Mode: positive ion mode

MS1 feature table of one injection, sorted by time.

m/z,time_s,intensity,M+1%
139.031,4,4.1e0,-
135.945,6,6.1e0,-
118.947,6,1.6e1,-
155.003,7,2.1e1,-
102.017,7,4.1e0,-
159.975,8,7.1e0,-
112.959,9,7.2e0,-
102.094,10,1.9e1,-
143.962,10,1.7e1,-
186.961,10,1.6e1,-
117.936,10,1.4e1,-
139.974,10,1.2e1,-
163.941,10,5.1e0,-
182.983,10,8.1e0,-
128.952,11,2.4e1,-
185.989,12,1.5e1,-
149.961,12,6.6e0,-
161.006,13,4.1e0,-
102.013,13,4.1e0,-
163.942,14,9.1e0,-
193.918,14,3.0e0,-
111.025,15,8.1e0,-
106.999,15,5.1e0,-
149.957,15,4.6e0,-
130.967,16,2.3e1,-
142.963,16,1.3e1,-
117.940,16,1.5e1,-
129.037,16,3.0e0,-
130.970,17,2.4e1,-
143.962,18,2.0e1,-
139.964,18,1.3e1,-
145.936,18,1.8e1,-
128.953,19,2.5e1,-
258.896,19,7.1e0,-
186.963,20,2.0e1,-
155.007,21,2.4e1,-
102.017,21,5.5e0,-
100.933,22,3.0e0,-
107.076,22,9.1e0,-
118.944,22,8.7e0,-
